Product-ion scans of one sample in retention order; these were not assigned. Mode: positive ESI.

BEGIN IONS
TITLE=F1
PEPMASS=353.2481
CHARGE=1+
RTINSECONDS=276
353.2503 999
271.1695 737
235.1485 655
335.2374 549
253.1590 539
317.2268 342
297.1850 306
143.0858 295
225.1642 237
245.1539 209
285.1851 199
209.1328 156
157.1016 151
95.0856 140
211.1483 137
83.0857 135
227.1436 129
183.1174 129
243.1383 121
145.1013 117
169.1015 112
197.1329 112
END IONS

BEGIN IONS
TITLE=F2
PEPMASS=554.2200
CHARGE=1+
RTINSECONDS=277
518.2034 999
536.2152 646
502.1733 222
516.1870 119
519.2087 93
517.1984 90
86.0968 46
535.2018 46
290.0150 45
537.2196 39
518.2808 34
197.0810 33
491.1674 29
506.5795 24
167.9646 22
84.0809 22
END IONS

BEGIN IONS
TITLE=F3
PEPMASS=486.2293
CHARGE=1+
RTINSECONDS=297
409.1828 999
427.1933 589
407.1680 258
445.2035 222
410.1850 108
389.1559 84
405.1512 69
86.0965 63
425.1795 33
428.1959 31
463.2115 28
337.2507 27
150.0585 26
393.1501 26
426.1856 25
305.1010 23
361.1620 23
408.1719 22
END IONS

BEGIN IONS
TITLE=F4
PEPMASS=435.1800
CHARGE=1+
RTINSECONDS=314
435.1803 999
125.9361 223
62.9821 188
126.9438 93
169.0264 84
261.1072 68
387.2333 55
382.0566 53
69.0706 39
END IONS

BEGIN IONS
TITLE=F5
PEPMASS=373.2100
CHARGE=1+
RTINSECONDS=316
337.2353 999
355.2635 243
86.0967 181
228.0481 64
373.2123 61
105.0703 34
346.7750 30
355.2269 30
145.1014 29
303.7219 26
95.0850 25
68.0513 24
END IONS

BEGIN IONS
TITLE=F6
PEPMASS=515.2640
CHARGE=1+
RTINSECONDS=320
217.0863 999
247.0969 881
291.0865 387
216.0787 171
255.1018 107
86.0966 83
397.7663 79
72.9830 71
83.9704 66
66.9793 63
51.9904 56
END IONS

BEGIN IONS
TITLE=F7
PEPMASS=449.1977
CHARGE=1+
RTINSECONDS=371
449.1983 999
172.9526 934
228.9790 478
210.9681 439
154.9419 357
190.9629 274
431.1891 125
136.9310 96
246.9894 94
393.1718 73
313.2040 57
192.9577 31
155.0107 28
331.2135 27
375.1627 24
END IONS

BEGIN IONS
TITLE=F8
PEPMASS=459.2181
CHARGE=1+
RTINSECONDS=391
459.2182 999
172.9523 836
154.9417 310
190.9630 307
441.2077 258
136.9315 148
210.9687 42
400.2780 38
151.9171 36
75.0430 35
112.9681 34
104.9734 29
57.0699 26
END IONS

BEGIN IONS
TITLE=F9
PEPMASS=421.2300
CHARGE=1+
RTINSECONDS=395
421.2343 999
146.9821 474
321.1440 360
370.0580 85
221.0581 75
176.9676 68
95.0861 68
75.0470 67
82.0321 60
END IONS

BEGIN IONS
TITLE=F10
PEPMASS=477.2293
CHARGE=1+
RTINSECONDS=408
172.9526 999
477.2292 982
154.9418 388
228.9792 377
210.9679 347
190.9631 256
459.2175 109
246.9893 108
421.2047 67
85.0285 44
95.0855 44
341.2373 42
136.9315 37
264.8390 32
206.2122 29
60.0813 28
81.0702 28
98.0570 26
167.9282 26
74.8970 21
END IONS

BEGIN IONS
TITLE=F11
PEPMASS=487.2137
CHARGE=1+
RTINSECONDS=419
186.9680 999
473.1988 632
337.2051 588
319.1932 515
204.9792 294
487.2146 259
168.9576 244
224.9838 234
455.1895 140
242.9946 128
413.1763 108
146.9821 102
341.3103 89
228.9788 87
445.2670 83
269.2290 78
464.8463 71
345.2740 69
172.9527 68
95.9321 60
52.9482 49
END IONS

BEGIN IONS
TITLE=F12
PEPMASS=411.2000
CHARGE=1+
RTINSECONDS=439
336.1708 999
215.0217 543
411.2054 485
229.0369 438
243.0165 377
157.0163 365
189.0060 358
201.0055 345
181.0526 326
185.0112 299
257.0324 295
337.1714 295
195.0684 287
229.0016 287
334.1555 280
167.0368 267
131.0005 260
221.1199 229
335.1658 224
171.0321 224
149.0126 222
143.0003 221
END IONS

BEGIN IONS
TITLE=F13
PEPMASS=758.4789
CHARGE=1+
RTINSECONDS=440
331.1727 999
404.2022 242
330.1635 153
332.1753 116
184.0736 59
374.1918 28
348.1760 25
344.1454 21
328.1513 20
END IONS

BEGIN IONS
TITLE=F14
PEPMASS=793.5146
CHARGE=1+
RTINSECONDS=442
337.2055 999
319.1942 733
393.2303 347
338.2107 60
86.0965 54
320.2000 41
385.0421 37
111.1361 36
119.9187 33
END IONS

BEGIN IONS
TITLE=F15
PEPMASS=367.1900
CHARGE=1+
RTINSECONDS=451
303.1470 999
321.1575 820
189.0061 789
173.0110 745
174.9904 697
116.9722 542
177.0062 500
339.1681 304
116.9848 292
158.9955 288
191.0220 265
181.0526 248
131.0005 226
145.0165 203
187.0268 203
203.0220 202
185.0105 168
285.1362 161
157.0160 141
143.0005 138
344.1737 133
199.0269 127
END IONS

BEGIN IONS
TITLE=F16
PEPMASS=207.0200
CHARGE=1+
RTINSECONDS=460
115.9643 999
133.9749 404
184.0019 112
165.9911 61
116.9723 58
156.9910 55
END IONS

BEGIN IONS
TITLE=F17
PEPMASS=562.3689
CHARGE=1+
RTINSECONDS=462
308.1440 999
55.9350 424
72.9375 301
151.9776 293
306.1272 291
238.0664 244
269.0842 237
90.9479 225
251.0728 220
256.0760 213
270.0927 122
252.0820 117
326.1537 116
129.9715 115
113.9767 109
131.9876 103
255.0686 101
340.1329 100
155.9867 97
237.0585 86
73.9452 85
168.0232 82
END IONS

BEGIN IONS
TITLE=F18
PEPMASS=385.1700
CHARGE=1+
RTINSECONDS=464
189.0060 999
385.1682 683
174.9904 326
211.0269 246
169.0161 235
203.0215 199
209.0111 197
140.9848 190
185.0110 189
170.9953 179
215.0201 171
223.0271 165
155.0003 155
143.0004 150
157.0159 149
167.0009 145
186.9904 144
131.0002 138
205.0153 138
181.0161 134
237.0423 123
207.0316 120
END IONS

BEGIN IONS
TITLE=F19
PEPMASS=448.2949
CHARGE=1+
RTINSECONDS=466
183.0419 999
155.0105 876
98.9845 384
448.2954 294
195.0661 81
299.2335 75
57.0703 66
134.9818 66
422.8126 55
194.1614 54
172.0517 53
237.1120 47
272.0461 47
108.0539 40
END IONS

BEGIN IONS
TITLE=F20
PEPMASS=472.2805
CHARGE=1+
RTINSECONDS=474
472.2824 999
90.9768 170
337.2736 71
134.9815 67
62.9822 55
431.2607 38
358.0113 37
456.3729 36
174.7950 35
366.8053 34
203.2014 33
52.9160 26
END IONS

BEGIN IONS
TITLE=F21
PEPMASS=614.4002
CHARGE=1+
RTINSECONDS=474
334.1594 999
332.1424 183
277.0884 170
275.0734 169
278.0957 139
335.1643 113
72.9375 112
90.9477 105
55.9348 103
295.0993 102
291.1038 59
289.0893 51
151.9771 50
330.1263 46
165.9724 38
183.9828 37
375.1897 35
227.0530 35
263.0742 34
131.9865 34
251.0726 32
155.9870 29
END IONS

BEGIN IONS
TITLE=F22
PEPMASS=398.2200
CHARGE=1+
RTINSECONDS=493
115.9645 999
176.9855 927
175.0063 776
333.1746 763
191.0012 714
351.1846 538
179.0010 486
118.9676 414
187.0066 387
133.9745 358
160.9904 330
315.1644 308
147.0112 295
118.9801 291
334.1760 172
205.0174 169
193.0170 155
132.9957 130
333.8244 124
352.1871 114
159.0112 108
201.0219 107
END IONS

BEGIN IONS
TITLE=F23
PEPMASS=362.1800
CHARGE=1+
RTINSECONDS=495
339.1631 999
55.5038 70
283.6539 69
197.5915 63
55.4519 55
58.1369 55
END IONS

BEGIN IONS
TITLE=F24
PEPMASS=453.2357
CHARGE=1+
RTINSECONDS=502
453.2372 999
421.2090 732
62.9822 482
156.9643 373
124.9376 93
130.1702 56
178.9174 52
END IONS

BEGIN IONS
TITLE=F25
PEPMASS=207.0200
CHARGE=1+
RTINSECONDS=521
115.9643 999
133.9749 394
184.0019 112
165.9913 67
156.9910 62
116.9724 59
END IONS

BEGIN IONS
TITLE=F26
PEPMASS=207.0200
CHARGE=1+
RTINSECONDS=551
115.9643 999
133.9749 407
184.0019 110
165.9913 69
156.9910 57
116.9724 57
113.9639 42
END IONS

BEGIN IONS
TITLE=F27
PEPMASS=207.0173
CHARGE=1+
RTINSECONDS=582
115.9643 999
133.9748 417
184.0019 134
165.9912 73
156.9910 70
116.9725 55
165.1139 31
END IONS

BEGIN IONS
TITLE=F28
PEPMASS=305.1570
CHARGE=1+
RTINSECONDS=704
305.1572 999
90.9767 101
80.0497 45
91.9274 25
228.8883 19
178.0840 18
61.9675 18
93.0440 17
64.9777 17
60.0178 15
END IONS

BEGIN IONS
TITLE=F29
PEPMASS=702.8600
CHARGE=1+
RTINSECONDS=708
226.9519 999
184.0735 889
158.9644 657
90.9768 444
362.9280 170
86.0967 104
91.9294 53
294.9391 30
124.9996 24
59.0496 22
430.9135 20
END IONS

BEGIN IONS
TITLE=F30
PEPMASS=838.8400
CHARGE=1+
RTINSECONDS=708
226.9517 999
90.9767 432
158.9642 420
362.9279 158
430.9160 91
91.9291 83
796.7883 50
568.0411 41
175.9990 39
64.9778 31
50.9730 26
END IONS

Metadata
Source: Mus musculus
Instrument: Q Exactive
Preparation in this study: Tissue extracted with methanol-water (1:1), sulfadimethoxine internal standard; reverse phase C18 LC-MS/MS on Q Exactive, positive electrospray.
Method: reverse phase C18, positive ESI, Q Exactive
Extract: methanol-water (1:1)
Study: ABX 3D Mouse Plates 1-16
